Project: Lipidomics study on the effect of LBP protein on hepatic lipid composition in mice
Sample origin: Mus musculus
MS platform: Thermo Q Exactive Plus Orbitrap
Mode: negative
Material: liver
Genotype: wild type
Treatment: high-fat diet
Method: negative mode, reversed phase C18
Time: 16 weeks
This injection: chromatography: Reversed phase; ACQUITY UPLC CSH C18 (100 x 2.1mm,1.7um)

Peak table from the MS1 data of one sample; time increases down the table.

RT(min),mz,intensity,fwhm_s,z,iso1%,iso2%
17.43,493.8497,6.6e4,8,-,-,-
17.43,452.8462,4.4e4,8,-,-,-
17.43,468.8930,4.4e4,8,-,-,-
17.43,325.1821,4.2e4,39,-,-,-
17.43,330.8651,4.2e4,9,-,-,-
17.43,288.8565,3.8e4,8,-,-,-
17.46,306.9170,2.3e5,12,-,-,-
17.46,375.8751,9.9e4,40,-,-,-
17.46,578.8657,9.2e4,8,-,-,-
17.46,228.9011,6.0e4,9,-,-,-
17.46,381.8234,5.3e4,8,-,-,-
17.46,572.1757,4.5e4,9,-,-,-
17.46,582.8776,4.3e4,5,-,-,-
17.46,805.6187,4.1e4,12,-,-,-
17.46,265.1788,3.9e4,22,-,-,-
17.48,439.8854,2.0e5,12,-,-,-
17.48,374.9040,1.6e5,12,-,-,-
17.48,510.8779,1.4e5,9,-,-,-
17.48,443.8624,8.3e4,9,-,-,-
17.48,512.8749,6.0e4,8,-,-,-
17.48,562.1457,5.4e4,9,-,-,-
17.48,268.0053,5.3e4,33,-,-,-
17.48,511.8493,5.2e4,7,-,-,-
17.48,568.8367,5.2e4,8,-,-,-
17.48,221.9008,4.4e4,9,-,-,-
17.48,366.8719,4.1e4,9,-,-,-
17.50,442.8910,2.0e5,11,-,-,-
17.50,252.7758,1.5e5,9,-,-,-
17.50,298.8525,8.0e4,8,-,-,-
17.50,444.8882,5.7e4,8,-,-,-
17.50,500.8493,5.7e4,8,-,-,-
17.50,376.9010,5.0e4,8,-,-,-
17.50,256.8611,4.5e4,7,-,-,-
17.52,919.7046,1.6e5,30,1,74,45
17.52,266.7624,9.3e4,76,-,-,-
17.52,530.8627,5.5e4,8,-,-,-
17.52,300.9001,5.3e4,43,-,-,-
17.52,537.0936,4.5e4,8,-,-,-
17.52,225.0748,4.2e4,52,-,-,-
17.55,264.7647,2.6e5,91,-,-,-
17.55,375.7111,2.6e5,8,-,-,-
17.55,358.6979,1.5e5,5,-,-,-
17.55,377.7077,1.5e5,10,-,-,-
17.55,586.6851,1.2e5,11,-,-,-
17.55,283.7762,1.0e5,7,-,-,-
17.55,285.7731,8.6e4,25,-,-,-
17.55,379.7068,8.0e4,11,-,-,-
17.55,215.0670,6.1e4,18,-,-,-
17.55,279.2308,4.3e4,41,-,-,-
17.55,331.1739,4.1e4,87,-,-,-
17.55,256.2343,4.0e4,38,-,-,-
17.55,287.7710,3.8e4,8,-,-,-
17.57,362.7338,8.7e4,6,-,-,-
17.57,221.1528,7.7e4,38,-,-,-
17.57,269.1739,6.2e4,53,-,-,-
17.57,299.2205,4.5e4,251,-,-,-
17.57,283.2257,4.4e4,108,-,-,-
17.57,253.1426,4.3e4,199,-,-,-
17.57,259.0341,4.2e4,14,-,-,-
17.57,281.2101,4.2e4,196,-,-,-
17.59,214.9496,6.9e4,29,-,-,-
17.59,215.1633,5.7e4,41,-,-,-
17.59,273.1324,4.8e4,68,-,-,-
17.59,225.1476,4.5e4,106,-,-,-
17.59,499.3260,4.4e4,120,-,-,-
17.59,203.8731,3.8e4,18,-,-,-
17.62,275.8778,7.2e4,42,-,-,-
17.62,229.1789,6.0e4,67,-,-,-
17.62,275.1481,5.0e4,198,-,-,-
17.64,204.9785,5.6e4,19,-,-,-
17.64,285.1687,3.9e4,20,-,-,-
17.66,374.9039,1.5e5,40,-,-,-
17.66,572.1747,4.6e4,19,-,-,-
17.66,214.9528,4.3e4,7,-,-,-
17.68,442.8910,1.3e5,36,-,-,-
17.68,432.8621,7.2e4,49,-,-,-
17.68,578.8655,5.9e4,10,-,-,-
17.68,217.1060,5.9e4,68,-,-,-
17.68,376.9010,5.7e4,52,-,-,-
17.68,568.8364,5.3e4,38,-,-,-
17.68,330.8651,5.0e4,37,-,-,-
17.68,332.9196,4.4e4,49,-,-,-
17.68,262.8045,4.3e4,49,-,-,-
17.68,537.0940,4.0e4,8,-,-,-
17.68,230.8978,3.9e4,6,-,-,-
17.71,500.8493,8.3e4,18,-,-,-
17.71,333.9358,5.8e4,27,-,-,-
17.71,215.0236,5.2e4,16,-,-,-
17.71,253.1790,3.8e4,40,-,-,-
17.73,510.8778,9.3e4,36,-,-,-
17.73,987.7845,5.3e4,16,1,67,-
17.73,434.8592,4.8e4,45,-,-,-
17.73,459.8809,4.0e4,29,-,-,-
17.75,240.9268,6.3e4,18,-,-,-
17.75,265.9487,3.8e4,33,-,-,-
17.77,447.6378,2.5e5,7,-,-,-
17.77,236.1035,1.1e5,206,-,-,-
17.77,202.9378,9.8e4,187,-,-,-
17.77,339.2516,7.3e4,109,-,-,-
17.77,299.1841,4.2e4,21,-,-,-
17.80,253.1061,5.2e4,95,-,-,-
17.80,370.8840,4.7e4,25,-,-,-
17.80,300.9173,4.1e4,11,-,-,-
17.82,443.8623,6.6e4,38,-,-,-
17.82,366.8721,4.6e4,53,-,-,-
17.82,318.9349,4.6e4,45,-,-,-
17.82,501.3670,4.0e4,31,-,-,-
17.82,320.8364,4.0e4,49,-,-,-
17.84,527.3553,6.4e4,101,-,-,-
17.84,214.9492,6.2e4,25,-,-,-
17.84,562.1456,5.9e4,63,-,-,-
17.84,575.8603,4.0e4,32,-,-,-
17.87,401.9225,6.8e4,51,-,-,-
17.87,223.9763,6.7e4,179,-,-,-
17.87,404.8935,4.4e4,53,-,-,-
17.87,207.8680,4.2e4,44,-,-,-
17.87,381.9560,4.1e4,95,-,-,-
17.87,230.8979,4.0e4,23,-,-,-
17.89,267.8460,6.0e4,34,-,-,-
17.89,444.8880,5.6e4,22,-,-,-
17.89,323.9069,3.8e4,49,-,-,-
17.91,413.8861,4.5e4,23,-,-,-
17.96,253.8075,3.9e4,64,-,-,-
18.00,257.2102,5.2e4,210,-,-,-
18.02,206.9406,7.3e4,190,-,-,-
18.02,278.8272,6.1e4,62,-,-,-
18.02,1102.8727,5.2e4,32,-,-,-
18.02,223.8374,5.2e4,123,-,-,-
18.02,217.9963,4.6e4,127,-,-,-
18.02,1092.2983,4.3e4,23,-,-,-
18.02,207.1008,3.8e4,14,-,-,-
18.05,552.1166,8.8e4,53,-,-,-
18.05,283.1530,4.4e4,65,-,-,-
18.07,265.8490,8.2e4,97,-,-,-
18.07,427.8598,5.1e4,40,-,-,-
18.07,378.2732,4.1e4,105,-,-,-
18.07,215.0279,3.9e4,26,-,-,-
18.07,653.4593,3.8e4,36,-,-,-
18.14,369.9037,4.2e4,51,-,-,-
18.14,429.1483,3.8e4,31,-,-,-
18.19,297.1685,5.1e4,105,-,-,-
18.19,517.1086,4.2e4,10,-,-,-
18.21,256.8609,4.5e4,68,-,-,-
18.21,232.9127,3.9e4,8,-,-,-
18.23,281.9480,7.5e4,184,-,-,-
18.23,265.1788,4.0e4,8,-,-,-
18.25,317.8289,7.0e4,90,-,-,-
18.27,221.8405,2.3e5,150,-,-,-
18.27,745.4796,1.5e5,153,-,-,-
18.27,1101.8707,5.7e4,15,-,-,-
18.27,262.1358,5.1e4,67,-,-,-
18.30,459.3238,2.6e5,237,-,-,-
18.30,700.4773,6.1e4,29,-,-,-
18.30,325.1820,5.7e4,156,-,-,-
18.30,215.0236,5.7e4,37,-,-,-
18.30,303.9111,4.5e4,64,-,-,-
18.30,203.0906,4.3e4,14,-,-,-
18.30,381.0626,4.1e4,19,-,-,-
18.32,259.8143,1.2e5,74,-,-,-
18.32,514.1597,9.1e4,153,-,-,-
18.32,301.5397,5.9e4,22,-,-,-
18.32,590.1793,5.3e4,172,-,-,-
18.32,331.1740,4.1e4,38,-,-,-
18.32,265.1545,3.9e4,15,-,-,-
18.34,271.1896,7.9e4,277,-,-,-
18.34,458.3177,4.2e4,23,-,-,-
18.34,221.0799,3.9e4,60,-,-,-
18.34,348.8568,3.8e4,38,-,-,-
18.34,273.9164,3.8e4,46,-,-,-
18.37,384.8587,3.9e4,26,-,-,-
18.39,408.8873,4.2e4,15,-,-,-
18.39,257.0548,3.8e4,23,-,-,-
18.39,311.1663,3.8e4,18,-,-,-
18.43,267.1418,1.4e5,157,-,-,-
18.43,484.8313,4.6e4,88,-,-,-
18.43,275.1117,4.5e4,73,-,-,-
18.43,256.2343,4.2e4,37,-,-,-
18.46,554.1134,8.6e4,75,-,-,-
18.46,483.8206,4.1e4,15,-,-,-
18.46,317.1583,4.1e4,71,-,-,-
18.46,292.7710,4.0e4,27,-,-,-
18.46,269.8392,3.9e4,45,-,-,-
18.46,367.2418,3.9e4,60,-,-,-
18.48,251.9806,4.5e4,92,-,-,-
18.50,349.7523,6.2e4,75,-,-,-
18.50,389.8020,5.2e4,20,-,-,-
18.50,483.0262,4.8e4,22,-,-,-
18.52,350.1230,1.6e5,163,-,-,-
18.52,503.1369,9.6e4,128,-,-,-
18.52,257.9371,4.5e4,86,-,-,-
18.52,236.0942,4.3e4,29,-,-,-
18.55,299.8729,6.6e4,126,-,-,-
18.55,215.0664,5.7e4,67,-,-,-
18.55,246.8525,4.8e4,89,-,-,-
18.55,410.8095,4.5e4,60,-,-,-
18.55,438.8144,4.4e4,26,-,-,-
18.55,292.0426,3.9e4,121,-,-,-
18.57,201.9390,9.3e4,183,-,-,-
18.57,523.1944,5.0e4,152,-,-,-
18.59,594.1637,5.6e4,97,-,-,-
18.59,242.8203,5.5e4,33,-,-,-
18.59,339.1975,5.4e4,92,-,-,-
18.59,209.0785,4.2e4,29,-,-,-
18.62,472.3328,6.1e4,154,-,-,-
18.64,255.8202,2.7e5,105,-,-,-
18.64,323.1042,2.5e5,159,-,-,-
18.64,415.0393,1.9e5,147,-,-,-
18.64,327.2517,3.8e4,60,-,-,-
18.66,348.8761,7.4e4,47,-,-,-
18.66,352.8511,7.2e4,156,-,-,-
18.66,606.1915,5.4e4,117,-,-,-
18.66,312.8684,4.7e4,43,-,-,-
18.68,254.7728,1.5e5,107,-,-,-
18.68,347.7553,7.5e4,64,-,-,-
18.68,293.2102,6.0e4,223,-,-,-
18.68,223.0955,4.7e4,12,-,-,-
18.68,288.8993,4.4e4,97,-,-,-
18.71,204.9385,1.6e5,181,-,-,-
18.71,522.1918,1.4e5,183,-,-,-
18.71,301.8609,6.9e4,96,-,-,-
18.71,308.9058,5.5e4,148,-,-,-
18.71,303.1427,4.7e4,165,-,-,-
18.73,313.8363,7.4e4,142,-,-,-
18.73,515.1115,5.9e4,85,-,-,-
18.75,252.7757,2.6e5,116,-,-,-
18.75,473.6116,1.9e5,16,-,-,-
18.75,584.0412,1.9e5,84,1,19,-
18.75,297.7732,9.2e4,102,-,-,-
18.75,746.4826,8.9e4,141,-,-,-
18.75,239.1270,7.2e4,169,-,-,-
18.75,218.8151,7.0e4,62,-,-,-
18.75,517.1085,5.8e4,27,-,-,-
18.75,402.6857,5.3e4,72,-,-,-
18.75,346.7078,4.3e4,15,-,-,-
18.75,295.1892,4.0e4,63,-,-,-
18.75,216.9891,4.0e4,11,-,-,-
18.77,233.9285,9.6e4,213,-,-,-
18.77,347.8464,6.2e4,104,-,-,-
18.77,219.8605,4.2e4,48,-,-,-
18.84,205.9864,7.2e4,47,-,-,-
18.84,214.9515,5.6e4,40,-,-,-
18.84,299.1842,5.4e4,138,-,-,-
18.84,472.9974,4.1e4,26,-,-,-
18.84,265.1540,4.1e4,10,-,-,-
18.87,486.3485,7.8e4,202,-,-,-
18.87,323.1840,4.2e4,30,-,-,-
18.89,331.8826,2.2e5,141,-,-,-
18.89,325.1011,1.1e5,154,-,-,-
18.89,527.3916,8.4e4,24,-,-,-
18.89,301.5434,6.7e4,12,-,-,-
18.89,253.9994,6.2e4,100,-,-,-
18.89,282.2499,4.6e4,120,-,-,-
18.89,391.7989,4.0e4,70,-,-,-
18.91,349.8438,4.2e4,108,-,-,-
18.91,439.7813,4.1e4,90,-,-,-
18.91,311.1665,4.0e4,29,-,-,-
18.94,297.8669,2.0e5,117,-,-,-
18.94,344.8827,1.4e5,102,-,-,-
18.94,390.9040,7.5e4,175,-,-,-
18.94,334.7556,7.3e4,125,-,-,-
18.94,341.2673,6.3e4,361,-,-,-
18.96,496.0992,2.3e5,107,-,-,-
18.96,586.0382,1.4e5,92,-,-,-
18.96,699.4738,1.2e5,150,-,-,-
18.96,436.8176,5.2e4,97,-,-,-
18.96,383.6736,5.1e4,62,-,-,-
18.96,386.9293,4.2e4,22,-,-,-
18.96,296.2290,4.1e4,40,-,-,-
18.98,495.1053,1.7e5,92,-,-,-
18.98,309.8927,7.7e4,126,-,-,-
18.98,526.2147,7.1e4,42,-,-,-
18.98,223.8838,6.6e4,109,-,-,-
18.98,536.2436,6.0e4,150,-,-,-
18.98,244.8930,4.1e4,36,-,-,-
19.00,321.8539,1.6e5,127,-,-,-
19.00,220.8121,8.2e4,38,-,-,-
19.00,201.8002,7.1e4,70,-,-,-
19.00,215.0236,6.0e4,59,-,-,-
19.00,324.1075,5.3e4,57,-,-,-
19.00,242.8961,5.2e4,112,-,-,-
19.00,675.9758,4.5e4,83,-,-,-
19.00,214.9889,4.1e4,7,-,-,-
19.03,261.8905,1.8e5,139,-,-,-
19.03,216.0047,1.7e5,57,-,-,-
19.03,493.1084,1.5e5,105,-,-,-
19.03,344.7108,9.3e4,92,-,-,-
19.03,505.1336,9.3e4,125,-,-,-
19.03,553.8357,5.3e4,53,-,-,-
19.03,485.8148,5.1e4,87,-,-,-
19.03,608.1894,4.5e4,67,-,-,-
19.03,265.1544,3.8e4,12,-,-,-
19.05,294.1771,8.9e4,132,-,-,-
19.05,389.8022,5.8e4,83,-,-,-
19.05,307.8019,4.6e4,123,-,-,-
19.05,269.1375,4.4e4,72,-,-,-
19.07,298.8526,2.3e5,149,-,-,-
19.07,203.9391,6.6e4,167,-,-,-
19.07,366.9029,5.9e4,119,-,-,-
19.07,334.9534,5.0e4,124,-,-,-
19.07,379.8121,4.6e4,26,-,-,-
19.07,320.8363,4.4e4,29,-,-,-
19.07,267.1501,4.2e4,52,-,-,-
19.10,459.0782,6.7e4,125,-,-,-
19.10,217.9963,5.4e4,51,-,-,-
19.10,535.1552,3.9e4,19,-,-,-
19.12,512.1629,1.9e5,161,1,30,-
19.12,354.9114,9.1e4,134,-,-,-
19.12,356.9083,7.6e4,145,-,-,-
19.12,254.8154,3.8e4,136,-,-,-
19.14,307.8959,1.1e5,126,-,-,-
19.14,249.1476,5.3e4,55,-,-,-
19.14,391.8687,4.7e4,56,-,-,-
19.14,283.1531,4.3e4,55,-,-,-
19.14,215.0269,4.2e4,11,-,-,-
19.14,209.9250,3.9e4,26,-,-,-
19.14,212.0909,3.8e4,11,-,-,-
19.14,416.0424,3.8e4,14,-,-,-
19.17,299.8639,2.0e5,111,-,-,-
19.17,346.8795,1.6e5,105,-,-,-
19.17,536.1496,1.1e5,90,-,-,-
19.17,497.1019,6.6e4,64,-,-,-
19.17,310.9031,5.3e4,142,-,-,-
19.17,497.1641,4.9e4,58,-,-,-
19.17,310.7507,4.6e4,51,-,-,-
19.19,563.5501,2.0e5,59,-,-,-
19.19,460.3272,9.1e4,187,-,-,-
19.19,214.9500,6.3e4,71,-,-,-
19.19,488.8251,5.7e4,21,-,-,-
19.19,200.9382,4.8e4,149,-,-,-
19.19,278.8272,4.4e4,34,-,-,-
19.19,405.2649,4.0e4,68,-,-,-
19.19,207.8680,3.9e4,22,-,-,-
19.21,403.2614,8.8e4,138,-,-,-
19.21,506.1278,8.4e4,132,-,-,-
19.21,404.9192,5.1e4,102,-,-,-
19.21,284.1929,5.1e4,224,-,-,-
19.21,327.2517,4.4e4,49,-,-,-
19.21,500.1382,4.2e4,10,-,-,-
19.21,311.1666,4.1e4,42,-,-,-
19.21,256.9376,4.0e4,23,-,-,-
19.21,330.8653,4.0e4,20,-,-,-
19.21,256.2342,3.9e4,66,-,-,-
19.24,594.0699,5.0e4,101,-,-,-
19.24,317.1581,4.4e4,38,-,-,-
19.24,528.2112,4.4e4,43,-,-,-
19.24,307.9346,4.3e4,38,-,-,-
19.24,333.9362,3.8e4,11,-,-,-
19.26,263.8875,1.3e5,134,-,-,-
19.26,644.9561,6.7e4,94,-,-,-
19.26,495.3002,4.8e4,126,-,-,-
19.26,585.0442,4.1e4,33,-,-,-
19.28,505.3292,2.2e5,149,-,-,-
19.28,221.8868,2.0e5,113,-,-,-
19.28,490.1095,5.7e4,117,-,-,-
19.28,516.1860,5.4e4,119,-,-,-
19.28,237.9520,4.7e4,105,-,-,-
19.28,227.1633,4.2e4,122,-,-,-
19.28,452.0784,4.0e4,33,-,-,-
19.30,227.8924,1.2e5,143,-,-,-
19.30,291.7385,9.0e4,64,-,-,-
19.30,417.8306,4.1e4,81,-,-,-
19.33,271.9193,1.0e5,146,-,-,-
19.33,252.9144,5.6e4,115,-,-,-
19.35,214.9922,5.2e4,22,-,-,-
19.35,272.0940,4.3e4,93,-,-,-
19.35,371.7944,4.1e4,79,-,-,-
19.37,266.9664,8.9e4,69,-,-,-
19.40,247.9809,1.2e5,171,-,-,-
19.40,332.0155,5.1e4,169,-,-,-
19.40,282.2498,4.5e4,76,-,-,-
19.42,223.0955,4.6e4,20,-,-,-
19.42,410.8095,4.5e4,73,-,-,-
19.42,507.7682,3.9e4,14,-,-,-
19.42,268.7990,3.8e4,48,-,-,-
19.44,217.8636,2.0e5,105,-,-,-
19.44,219.8898,1.9e5,112,-,-,-
19.44,534.1524,1.2e5,89,1,32,-
19.44,506.3322,9.7e4,138,-,-,-
19.44,735.4505,5.6e4,146,-,-,-
19.44,574.1735,5.0e4,8,-,-,-
19.44,273.9164,4.2e4,67,-,-,-
19.44,246.9264,4.1e4,8,-,-,-
19.44,323.1841,3.8e4,16,-,-,-
19.46,443.2984,1.1e5,346,-,-,-
19.46,301.5416,6.0e4,54,-,-,-
19.46,501.3669,5.1e4,20,-,-,-
19.46,248.0546,4.7e4,90,-,-,-
19.46,415.1064,4.4e4,51,-,-,-
19.46,528.3948,4.2e4,14,-,-,-
19.46,230.8979,4.2e4,22,-,-,-
19.46,499.3257,3.8e4,22,-,-,-
19.48,323.8508,6.5e4,105,-,-,-
19.48,396.9578,4.0e4,20,-,-,-
19.51,546.1783,8.5e4,100,-,-,-
19.51,256.9376,3.9e4,34,-,-,-
19.53,616.2206,7.1e4,89,-,-,-
19.53,210.9499,4.2e4,12,-,-,-
19.53,331.1740,3.8e4,51,-,-,-
19.55,273.1324,5.2e4,94,-,-,-
19.55,556.8120,3.8e4,11,-,-,-
